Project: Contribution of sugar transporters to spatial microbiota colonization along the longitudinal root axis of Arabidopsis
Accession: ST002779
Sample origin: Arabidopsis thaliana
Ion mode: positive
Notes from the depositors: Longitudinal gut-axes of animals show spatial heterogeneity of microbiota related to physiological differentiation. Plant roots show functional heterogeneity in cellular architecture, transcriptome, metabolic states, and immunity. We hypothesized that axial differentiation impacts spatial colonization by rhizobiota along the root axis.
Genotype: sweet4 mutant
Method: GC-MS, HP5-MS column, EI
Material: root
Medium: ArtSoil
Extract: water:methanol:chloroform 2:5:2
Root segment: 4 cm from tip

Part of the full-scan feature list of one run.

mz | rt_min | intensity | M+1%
273.1 | 13.56 | 2.3e4 | 28
362.2 | 13.56 | 2.2e4 | 36
218.1 | 13.57 | 9.2e4 | -
232.1 | 13.57 | 3.9e4 | 25
219.1 | 13.57 | 3.8e4 | 20
217.1 | 13.57 | 3.2e5 | -
450.2 | 13.57 | 2.7e4 | 38
305.1 | 13.57 | 1.9e4 | 31
191.1 | 13.57 | 1.9e4 | 19
257.1 | 13.58 | 4.0e4 | 28
292.1 | 13.62 | 2.0e4 | 34
292.1 | 13.75 | 4.1e4 | 31
217.1 | 13.75 | 2.4e4 | 25
103.0 | 13.75 | 1.9e4 | -
334.2 | 13.84 | 2.8e4 | 34
244.1 | 13.84 | 1.6e4 | 26
204.1 | 13.86 | 3.0e4 | 22
429.1 | 13.89 | 1.9e4 | 43
204.1 | 13.97 | 5.6e4 | 23
191.1 | 13.97 | 3.0e4 | 17
217.1 | 13.97 | 1.6e4 | -
73.1 | 14.01 | 1.0e5 | -
273.1 | 14.01 | 1.3e5 | 24
347.1 | 14.01 | 3.3e4 | 31
375.1 | 14.01 | 3.0e4 | 29
363.2 | 14.01 | 2.7e4 | 37
211.0 | 14.01 | 1.8e4 | 16
285.2 | 14.08 | 1.6e4 | 28
117.0 | 14.08 | 1.9e4 | -
118.1 | 14.10 | 2.1e4 | -
73.1 | 14.28 | 2.0e5 | 9
173.0 | 14.28 | 1.2e5 | 14
157.0 | 14.28 | 8.5e4 | 14
316.1 | 14.28 | 7.1e4 | 25
290.1 | 14.28 | 3.5e4 | 27
129.0 | 14.28 | 3.1e4 | -
133.0 | 14.28 | 2.5e4 | -
117.0 | 14.28 | 1.6e4 | -
246.1 | 14.29 | 1.8e4 | -
245.1 | 14.35 | 6.4e4 | -
264.1 | 14.36 | 2.7e4 | 23
217.1 | 14.40 | 1.7e4 | -
204.1 | 14.41 | 2.4e4 | -
228.1 | 14.44 | 2.9e4 | 21
129.0 | 14.44 | 1.8e4 | -
173.0 | 14.50 | 2.7e4 | 18
157.0 | 14.50 | 2.0e4 | 16
316.1 | 14.50 | 1.6e4 | 25
204.1 | 14.52 | 1.9e4 | -
103.1 | 14.53 | 3.5e4 | 11
307.2 | 14.53 | 2.8e4 | 29
205.1 | 14.58 | 5.4e4 | 20
275.1 | 14.58 | 3.2e4 | 27
219.1 | 14.58 | 2.5e4 | -
247.1 | 14.58 | 2.3e4 | 25
292.1 | 14.58 | 2.3e4 | -
305.1 | 14.58 | 1.7e4 | -
217.1 | 14.59 | 6.8e4 | 22
117.0 | 14.59 | 2.0e4 | -
129.1 | 14.59 | 1.7e4 | -
103.0 | 14.59 | 3.2e4 | 13
133.0 | 14.59 | 2.8e4 | -
157.0 | 14.59 | 2.5e4 | -
204.1 | 14.59 | 2.0e4 | -
73.1 | 14.59 | 4.5e5 | 11
188.1 | 14.59 | 1.8e5 | -
187.1 | 14.59 | 1.4e5 | -
243.1 | 14.59 | 1.1e5 | 24
189.1 | 14.59 | 1.0e5 | -
100.0 | 14.59 | 9.9e4 | -
201.1 | 14.59 | 6.8e4 | -
261.1 | 14.59 | 6.5e4 | 26
146.1 | 14.59 | 5.0e4 | -
173.0 | 14.59 | 3.9e4 | -
330.2 | 14.59 | 3.5e4 | -
131.0 | 14.59 | 3.4e4 | -
130.0 | 14.59 | 3.3e4 | -
245.1 | 14.59 | 3.2e4 | -
190.1 | 14.59 | 2.9e4 | -
172.1 | 14.59 | 2.5e4 | -
72.1 | 14.59 | 2.2e4 | -
317.1 | 14.59 | 2.2e4 | -
202.1 | 14.59 | 2.0e4 | -
116.0 | 14.59 | 1.9e4 | -
99.0 | 14.59 | 1.8e4 | -
132.0 | 14.59 | 1.8e4 | -
101.0 | 14.59 | 1.7e4 | -
331.2 | 14.60 | 4.8e5 | 32
431.2 | 14.60 | 1.4e5 | 39
446.2 | 14.60 | 1.2e5 | 40
316.1 | 14.60 | 5.7e4 | -
171.1 | 14.60 | 5.0e4 | -
357.2 | 14.60 | 4.4e4 | 38
356.2 | 14.60 | 3.6e4 | -
258.1 | 14.60 | 2.6e4 | -
174.0 | 14.60 | 2.5e4 | -
307.2 | 14.61 | 2.4e4 | 30
518.3 | 14.64 | 3.1e4 | 49
428.2 | 14.64 | 2.0e4 | 44
191.1 | 14.68 | 4.9e4 | 17
204.1 | 14.70 | 2.2e5 | -
73.1 | 14.75 | 1.1e6 | 9
117.0 | 14.75 | 1.7e5 | 10
133.0 | 14.75 | 1.3e5 | 17
89.0 | 14.75 | 5.8e4 | 10
131.0 | 14.75 | 5.2e4 | -
230.1 | 14.75 | 4.9e4 | -
101.0 | 14.75 | 2.5e4 | -
234.1 | 14.75 | 2.5e4 | -
203.1 | 14.75 | 2.0e4 | -
173.1 | 14.75 | 1.7e4 | -
102.1 | 14.75 | 1.6e4 | -
319.2 | 14.75 | 1.9e6 | 30
205.1 | 14.75 | 1.3e6 | 20
147.1 | 14.75 | 9.1e5 | 16
160.1 | 14.75 | 7.0e5 | 18
217.1 | 14.75 | 5.7e5 | 22
103.1 | 14.75 | 2.6e5 | 10
157.1 | 14.75 | 2.2e5 | 19
129.1 | 14.75 | 2.0e5 | -
229.1 | 14.75 | 1.7e5 | -
204.1 | 14.75 | 1.4e5 | -
189.1 | 14.75 | 1.4e5 | -
191.1 | 14.75 | 8.0e4 | 19
307.2 | 14.75 | 7.7e4 | 29
291.1 | 14.75 | 7.7e4 | 31
231.1 | 14.75 | 7.2e4 | -
305.1 | 14.75 | 6.4e4 | -
277.1 | 14.75 | 5.9e4 | -
364.2 | 14.75 | 5.8e4 | -
130.1 | 14.75 | 4.9e4 | -
274.1 | 14.75 | 4.5e4 | -
201.1 | 14.75 | 4.5e4 | -
262.1 | 14.75 | 4.4e4 | 26
216.1 | 14.75 | 3.9e4 | -
233.1 | 14.75 | 3.9e4 | -
190.1 | 14.75 | 3.5e4 | -
163.0 | 14.75 | 3.3e4 | 16
221.1 | 14.75 | 3.3e4 | 24
365.2 | 14.75 | 2.9e4 | -
143.0 | 14.75 | 2.7e4 | -
100.0 | 14.75 | 2.7e4 | -
306.1 | 14.75 | 2.7e4 | -
232.1 | 14.75 | 2.4e4 | -
244.1 | 14.75 | 2.2e4 | -
300.1 | 14.75 | 2.2e4 | 28
177.1 | 14.75 | 2.1e4 | 22
374.2 | 14.75 | 2.1e4 | 32
246.1 | 14.75 | 2.0e4 | -
278.1 | 14.75 | 2.0e4 | -
269.1 | 14.75 | 1.8e4 | -
376.2 | 14.75 | 1.8e4 | 30
114.0 | 14.75 | 1.7e4 | -
175.0 | 14.75 | 1.7e4 | 22
174.1 | 14.80 | 4.6e4 | 20
156.1 | 14.80 | 2.9e4 | -
317.2 | 14.80 | 2.9e4 | 34
154.1 | 14.82 | 2.3e4 | -
73.1 | 14.90 | 2.6e5 | 9
103.1 | 14.90 | 8.3e4 | 11
89.0 | 14.90 | 1.7e4 | 12
319.2 | 14.91 | 3.3e5 | 31
205.1 | 14.91 | 2.4e5 | 20
160.1 | 14.91 | 1.1e5 | 19
217.1 | 14.91 | 9.9e4 | -
157.1 | 14.91 | 4.5e4 | 15
129.0 | 14.91 | 4.1e4 | -
133.0 | 14.91 | 3.9e4 | -
117.0 | 14.91 | 3.3e4 | 12
229.1 | 14.91 | 3.2e4 | -
204.1 | 14.91 | 2.8e4 | -
189.1 | 14.91 | 2.7e4 | -
233.1 | 14.91 | 1.7e4 | -
218.1 | 14.95 | 6.5e4 | 21
374.1 | 15.07 | 3.2e4 | 33
332.1 | 15.09 | 2.0e4 | -
281.1 | 15.13 | 2.1e4 | 32
73.1 | 15.33 | 8.6e4 | -
204.1 | 15.33 | 1.5e5 | 22
191.1 | 15.33 | 7.5e4 | 18
217.1 | 15.33 | 5.0e4 | 25
73.1 | 15.55 | 1.1e5 | -
292.1 | 15.55 | 7.9e4 | 29
217.1 | 15.55 | 5.8e4 | 22
319.2 | 15.55 | 4.9e4 | 31
205.1 | 15.55 | 4.5e4 | 22
305.1 | 15.55 | 3.4e4 | 30
333.1 | 15.55 | 2.9e4 | 30
103.0 | 15.55 | 2.4e4 | 12
134.0 | 15.63 | 2.1e4 | -
67.1 | 15.63 | 1.8e4 | -
313.3 | 15.63 | 7.4e5 | 25
117.0 | 15.63 | 6.2e5 | 10
73.1 | 15.63 | 3.9e5 | 11
132.0 | 15.63 | 3.3e5 | -
75.0 | 15.63 | 2.7e5 | 8
129.0 | 15.63 | 2.5e5 | 14
145.0 | 15.63 | 2.0e5 | 13
131.0 | 15.63 | 9.8e4 | -
201.1 | 15.63 | 7.2e4 | 19
328.3 | 15.63 | 7.0e4 | 27
133.0 | 15.63 | 6.9e4 | -
69.1 | 15.63 | 5.1e4 | -
285.2 | 15.63 | 4.2e4 | 27
269.2 | 15.63 | 3.9e4 | 26
83.1 | 15.63 | 3.2e4 | -
116.1 | 15.63 | 3.1e4 | -
95.1 | 15.63 | 2.9e4 | -
97.1 | 15.63 | 2.7e4 | -
187.1 | 15.63 | 2.7e4 | -
185.1 | 15.63 | 2.4e4 | 17
81.1 | 15.63 | 2.4e4 | -
243.2 | 15.63 | 2.4e4 | 26
159.1 | 15.63 | 2.4e4 | 17
98.1 | 15.63 | 2.3e4 | -
143.0 | 15.63 | 2.2e4 | 18
72.1 | 15.63 | 1.8e4 | -
171.1 | 15.63 | 1.6e4 | -
361.2 | 15.63 | 1.8e4 | 35
259.1 | 15.94 | 8.2e4 | 24
189.1 | 15.94 | 4.6e4 | 20
100.0 | 15.94 | 2.5e4 | -
258.1 | 16.00 | 2.2e5 | 22
159.0 | 16.00 | 8.6e4 | 15
243.1 | 16.00 | 6.2e4 | 21
218.1 | 16.04 | 4.6e4 | -
307.1 | 16.08 | 1.6e4 | -
103.1 | 16.08 | 4.5e4 | -
322.1 | 16.09 | 2.5e4 | -
319.2 | 16.09 | 3.2e4 | -
207.1 | 16.09 | 2.2e4 | 19
205.1 | 16.10 | 5.2e4 | 24
219.1 | 16.10 | 1.8e4 | -
73.1 | 16.10 | 1.9e5 | 9
217.1 | 16.10 | 1.7e5 | -
117.0 | 16.10 | 1.8e4 | -
133.0 | 16.10 | 1.7e4 | -
204.1 | 16.10 | 6.8e4 | -
129.0 | 16.10 | 3.1e4 | -
169.0 | 16.10 | 2.7e4 | 17
191.1 | 16.10 | 2.2e4 | 18
361.2 | 16.10 | 1.1e5 | 33
271.1 | 16.10 | 2.3e4 | 24
243.1 | 16.10 | 2.1e4 | 26
217.1 | 16.24 | 2.6e5 | 21
305.1 | 16.24 | 2.6e5 | 30
73.1 | 16.24 | 1.9e5 | 9
318.2 | 16.24 | 1.4e5 | -
191.1 | 16.24 | 1.3e5 | 19
319.2 | 16.24 | 6.2e4 | -
265.1 | 16.24 | 6.1e4 | 26
204.1 | 16.24 | 5.7e4 | -
129.0 | 16.24 | 3.1e4 | -
133.0 | 16.24 | 2.8e4 | -
320.2 | 16.24 | 2.7e4 | -
103.0 | 16.24 | 2.6e4 | 13
433.2 | 16.24 | 2.2e4 | 45
367.2 | 16.24 | 2.2e4 | 38
291.1 | 16.24 | 1.8e4 | -
221.1 | 16.24 | 3.1e4 | 24
432.2 | 16.24 | 2.6e4 | -
355.1 | 16.26 | 5.2e4 | 38
281.0 | 16.26 | 2.7e4 | 28
232.1 | 16.27 | 2.7e4 | -
358.1 | 16.27 | 1.6e4 | 25
205.1 | 16.43 | 1.8e4 | 23
319.2 | 16.44 | 3.0e4 | 32
337.3 | 16.86 | 2.1e4 | 28
81.1 | 16.86 | 1.6e4 | -
117.0 | 16.89 | 1.6e4 | -
95.1 | 16.91 | 1.7e4 | -
333.1 | 16.97 | 4.0e4 | 31
117.0 | 17.05 | 6.2e5 | 10
73.1 | 17.05 | 3.6e5 | 11
132.0 | 17.05 | 3.6e5 | -
75.0 | 17.05 | 2.6e5 | 7
129.0 | 17.05 | 2.5e5 | 15
131.0 | 17.05 | 9.5e4 | -
69.1 | 17.05 | 5.5e4 | -
116.1 | 17.05 | 3.4e4 | -
95.1 | 17.05 | 3.1e4 | -
185.1 | 17.05 | 3.1e4 | 17
187.1 | 17.05 | 2.9e4 | -
98.1 | 17.05 | 2.8e4 | -
159.1 | 17.05 | 2.6e4 | 16
81.1 | 17.05 | 2.5e4 | -
143.0 | 17.05 | 2.4e4 | -
134.0 | 17.05 | 2.3e4 | -
71.1 | 17.05 | 2.1e4 | -
67.0 | 17.05 | 1.9e4 | -
341.3 | 17.05 | 7.6e5 | 27
145.1 | 17.05 | 2.5e5 | 14
356.3 | 17.05 | 1.0e5 | 29
201.1 | 17.05 | 8.9e4 | -
133.0 | 17.05 | 8.3e4 | -
313.2 | 17.05 | 4.6e4 | 30
297.3 | 17.05 | 4.4e4 | 24
83.1 | 17.05 | 3.6e4 | -
97.1 | 17.05 | 3.4e4 | -
257.2 | 17.05 | 2.9e4 | 25
111.1 | 17.05 | 2.0e4 | -
171.1 | 17.05 | 1.8e4 | 18
72.1 | 17.05 | 1.7e4 | -
202.1 | 17.07 | 2.8e4 | 24
211.0 | 17.09 | 3.2e4 | 16
299.1 | 17.09 | 5.4e4 | -
227.0 | 17.09 | 4.8e4 | 20
315.1 | 17.09 | 3.4e4 | 25
243.1 | 17.09 | 2.9e4 | -
191.1 | 17.09 | 1.9e4 | 22
156.1 | 17.12 | 4.8e4 | 20
100.1 | 17.12 | 2.0e4 | -
300.1 | 17.12 | 1.7e4 | -
414.2 | 17.12 | 2.6e5 | 35
242.1 | 17.12 | 8.0e4 | -
183.1 | 17.12 | 4.1e4 | 23
128.1 | 17.12 | 4.0e4 | -
325.1 | 17.12 | 3.7e4 | 33
333.1 | 17.19 | 4.2e4 | -
103.0 | 17.19 | 2.3e4 | 12
355.1 | 17.29 | 4.8e4 | 37
429.1 | 17.29 | 4.6e4 | 45
221.1 | 17.29 | 3.6e4 | 24
281.1 | 17.29 | 2.8e4 | 29
218.1 | 17.38 | 2.2e4 | 24
315.1 | 17.82 | 1.7e4 | 27
299.1 | 17.83 | 1.7e4 | 27
73.1 | 17.91 | 6.5e4 | 10
299.1 | 17.91 | 4.3e4 | 28
387.2 | 17.91 | 3.6e4 | 34
217.1 | 17.91 | 1.8e4 | -
247.1 | 17.91 | 1.7e4 | 24
73.1 | 18.24 | 8.3e4 | 10
221.1 | 18.24 | 5.5e4 | 23
281.1 | 18.24 | 5.5e4 | 29
355.1 | 18.24 | 5.2e4 | 38
429.1 | 18.24 | 4.9e4 | 43
503.2 | 18.24 | 2.4e4 | 47
341.0 | 18.24 | 1.7e4 | 32
217.1 | 18.24 | 1.8e4 | 23
318.1 | 18.55 | 1.9e4 | 33
361.2 | 19.10 | 3.3e4 | 33
217.1 | 19.10 | 2.5e4 | 25
172.1 | 19.10 | 1.9e4 | 19
73.1 | 19.12 | 9.0e4 | 10
355.1 | 19.13 | 1.1e5 | 35
221.1 | 19.13 | 8.2e4 | 23
281.0 | 19.13 | 7.0e4 | 29
429.1 | 19.13 | 4.7e4 | 42
295.1 | 19.13 | 2.5e4 | 27
503.2 | 19.13 | 2.3e4 | 51
341.0 | 19.13 | 2.0e4 | 34
186.1 | 19.51 | 5.4e4 | 16
218.1 | 19.51 | 1.9e4 | -
361.2 | 19.96 | 1.3e6 | 33
217.1 | 19.96 | 4.4e5 | 23
73.1 | 19.96 | 4.4e5 | 9
147.1 | 19.96 | 3.4e5 | 16
437.2 | 19.96 | 2.0e5 | 38
271.1 | 19.96 | 1.6e5 | 25
169.0 | 19.96 | 1.4e5 | 17
103.0 | 19.96 | 1.1e5 | 10
129.0 | 19.96 | 9.9e4 | 15
243.1 | 19.96 | 9.5e4 | 24
451.3 | 19.96 | 8.1e4 | 40
319.2 | 19.96 | 7.6e4 | -
191.1 | 19.96 | 7.2e4 | 21
204.1 | 19.96 | 4.3e4 | -
205.1 | 19.96 | 4.2e4 | -
230.1 | 19.96 | 3.6e4 | -
189.1 | 19.96 | 3.4e4 | 22
320.2 | 19.96 | 3.1e4 | -
133.0 | 19.96 | 3.1e4 | -
229.1 | 19.96 | 2.8e4 | -
117.0 | 19.96 | 2.7e4 | 13
257.1 | 19.96 | 2.6e4 | 27
157.0 | 19.96 | 2.4e4 | 18
231.1 | 19.96 | 2.4e4 | -
143.0 | 19.96 | 1.8e4 | 14
155.0 | 19.96 | 1.6e4 | -
355.1 | 19.96 | 1.3e5 | 36
221.1 | 19.96 | 1.2e5 | 23
429.1 | 19.96 | 9.7e4 | 42
281.0 | 19.96 | 8.5e4 | 27
331.1 | 19.96 | 3.9e4 | 34
295.1 | 19.96 | 3.6e4 | 32
431.1 | 19.96 | 3.0e4 | 29
341.0 | 19.96 | 2.8e4 | 36
503.2 | 19.96 | 2.3e4 | 49
369.1 | 19.96 | 1.7e4 | 38
239.2 | 20.10 | 2.1e4 | 21
185.1 | 20.57 | 4.6e4 | 12
361.2 | 20.58 | 2.5e4 | 30
217.1 | 20.66 | 2.0e4 | -
204.1 | 20.66 | 3.9e4 | 21
361.2 | 20.66 | 2.8e4 | 36
73.1 | 20.73 | 8.9e4 | 10
221.1 | 20.74 | 9.8e4 | 25
355.1 | 20.74 | 9.7e4 | 35
281.0 | 20.74 | 8.1e4 | 28
